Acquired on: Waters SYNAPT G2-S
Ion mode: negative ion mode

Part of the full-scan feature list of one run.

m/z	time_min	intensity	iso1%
180.973	13.61	2.3e2	-
171.933	13.61	2.2e2	-
318.891	13.61	2.2e2	-
196.920	13.61	2.1e2	-
230.977	13.62	4.7e2	-
166.910	13.62	4.7e2	-
408.823	13.62	4.0e2	-
334.864	13.62	3.7e2	-
218.926	13.62	3.0e2	-
388.875	13.62	2.9e2	-
171.957	13.62	2.5e2	-
231.930	13.62	2.1e2	-
250.841	13.62	1.9e2	-
112.985	13.62	1.7e2	-
144.943	13.62	1.7e2	-
622.706	13.62	1.6e2	-
251.994	13.62	1.5e2	-
100.952	13.62	1.4e2	-
229.981	13.62	9.5e1	-
194.905	13.64	1.2e3	13
276.896	13.64	6.0e2	-
298.824	13.64	4.3e2	-
184.965	13.64	3.9e2	-
482.792	13.64	3.7e2	-
218.868	13.64	3.6e2	-
303.862	13.64	3.4e2	-
374.886	13.64	2.9e2	-
508.748	13.64	1.9e2	-
404.844	13.64	1.7e2	-
338.840	13.64	1.7e2	-
148.919	13.64	1.4e2	-
343.913	13.64	1.2e2	-
282.850	13.64	1.2e2	-
228.955	13.66	6.6e2	-
262.858	13.66	6.1e2	-
308.863	13.66	5.9e2	-
294.830	13.66	4.8e2	-
335.861	13.66	3.5e2	-
482.787	13.66	3.3e2	-
189.931	13.66	2.7e2	-
188.933	13.66	2.5e2	-
358.914	13.66	2.2e2	-
296.943	13.66	1.9e2	-
612.743	13.66	1.4e2	-
421.798	13.66	1.3e2	-
570.713	13.66	1.1e2	-
102.948	13.68	1.5e3	-
150.915	13.68	9.9e2	-
228.979	13.68	9.6e2	-
411.977	13.68	7.6e2	17
263.867	13.68	5.4e2	-
342.814	13.68	5.3e2	-
476.776	13.68	4.4e2	-
424.783	13.68	2.8e2	-
486.768	13.68	2.4e2	-
326.842	13.68	2.1e2	-
346.790	13.68	1.1e2	-
338.859	13.69	5.5e2	-
217.860	13.69	4.9e2	-
408.789	13.69	4.7e2	-
148.900	13.69	4.0e2	-
298.828	13.69	3.2e2	-
453.787	13.69	2.6e2	-
339.838	13.69	2.1e2	-
343.916	13.69	1.9e2	-
296.846	13.69	1.8e2	-
521.772	13.69	1.6e2	-
330.808	13.69	1.6e2	-
492.771	13.69	1.1e2	-
307.856	13.71	8.5e2	-
554.719	13.71	4.3e2	-
631.184	13.71	2.1e2	-
472.833	13.71	1.8e2	-
322.888	13.71	1.7e2	-
294.869	13.71	1.6e2	-
339.827	13.71	1.5e2	-
365.881	13.71	1.4e2	-
340.858	13.71	1.2e2	-
278.852	13.73	4.1e2	-
239.901	13.73	3.3e2	-
292.869	13.73	2.7e2	-
324.860	13.73	2.1e2	-
121.029	13.73	9.8e1	-
152.895	13.76	8.2e2	-
240.910	13.76	5.8e2	-
437.813	13.76	1.8e2	-
206.973	13.77	1.8e2	-
143.939	13.77	1.4e2	-
375.843	13.77	1.2e2	-
291.882	13.77	9.1e1	-
235.926	13.79	5.6e2	-
305.862	13.79	1.4e2	-
304.858	13.79	1.3e2	-
102.971	13.81	1.6e2	-
149.908	13.81	1.4e2	-
147.066	13.82	1.0e2	-
263.863	13.84	3.2e2	-
172.097	13.84	1.7e2	-
311.831	13.84	1.6e2	-
167.918	13.84	1.1e2	-
143.935	13.89	2.8e2	-
189.038	13.89	1.3e2	-
158.082	13.89	1.2e2	-
356.830	13.89	7.5e1	-
151.922	13.91	2.2e2	-
193.897	13.91	1.1e2	-
182.920	13.94	3.8e2	-
195.912	13.94	3.3e2	-
117.936	13.94	1.1e2	-
145.930	13.96	1.1e3	-
196.884	13.96	6.0e2	-
166.908	13.96	1.9e2	-
310.869	13.97	1.7e2	-
247.893	13.97	9.4e1	-
101.940	13.99	3.9e2	-
371.843	14.01	1.3e2	-
426.798	14.01	7.3e1	-
239.903	14.02	5.9e2	-
164.926	14.02	1.8e2	-
230.973	14.02	1.6e2	-
195.914	14.04	2.7e2	-
224.903	14.04	2.3e2	-
218.944	14.06	1.4e2	-
289.884	14.06	1.4e2	-
197.891	14.08	2.3e2	-
352.856	14.08	1.5e2	-
152.917	14.09	2.9e2	-
264.871	14.09	1.9e2	-
272.829	14.09	1.2e2	-
165.902	14.09	1.0e2	-
309.869	14.12	1.8e2	-
242.944	14.12	1.7e2	-
218.948	14.12	1.3e2	-
159.892	14.12	8.9e1	-
332.863	14.12	7.6e1	-
160.893	14.12	7.2e1	-
161.924	14.14	1.1e2	-
307.858	14.14	8.6e1	-
178.977	14.16	1.1e2	-
154.893	14.17	1.3e2	-
164.935	14.19	9.6e1	-
243.881	14.21	1.4e2	-
186.856	14.21	1.3e2	-
180.924	14.21	1.2e2	-
400.786	14.21	8.8e1	-
180.975	14.22	9.1e1	-
316.827	14.24	7.7e1	-
226.916	14.26	1.5e2	-
291.865	14.30	3.0e2	-
221.842	14.30	1.5e2	-
162.893	14.30	1.4e2	-
352.853	14.30	9.9e1	-
322.842	14.32	1.6e2	-
343.916	14.32	1.4e2	-
345.809	14.32	1.2e2	-
197.893	14.34	3.6e2	-
310.870	14.34	1.7e2	-
249.835	14.34	1.7e2	-
245.844	14.34	1.7e2	-
338.818	14.34	1.3e2	-
170.885	14.34	9.1e1	-
153.903	14.37	2.1e2	-
332.799	14.39	1.5e2	-
219.847	14.41	1.9e2	-
276.846	14.41	1.5e2	-
326.843	14.41	1.0e2	-
121.030	14.41	6.2e1	-
136.922	14.42	2.3e2	-
390.780	14.42	2.2e2	-
456.809	14.42	1.1e2	-
268.832	14.42	8.2e1	-
156.892	14.44	1.3e2	-
384.765	14.44	1.1e2	-
195.913	14.46	1.4e2	-
631.184	14.46	1.0e2	-
291.882	14.46	9.2e1	-
170.889	14.50	1.8e2	-
191.021	14.50	8.1e1	-
393.773	14.50	6.9e1	-
278.879	14.52	4.1e2	-
300.861	14.52	1.6e2	-
186.855	14.52	1.0e2	-
247.856	14.52	8.0e1	-
151.887	14.54	2.6e2	-
245.843	14.54	2.4e2	-
182.909	14.54	1.7e2	-
392.782	14.54	6.4e1	-
315.827	14.56	3.5e2	-
224.905	14.56	2.1e2	-
264.874	14.56	1.7e2	-
240.887	14.57	1.2e2	-
234.871	14.59	1.5e2	-
238.880	14.59	1.3e2	-
181.885	14.61	1.1e2	-
272.827	14.62	2.7e2	-
368.794	14.62	2.3e2	-
250.848	14.62	1.8e2	-
191.019	14.62	1.6e2	-
162.893	14.62	1.2e2	-
178.053	14.64	1.2e2	-
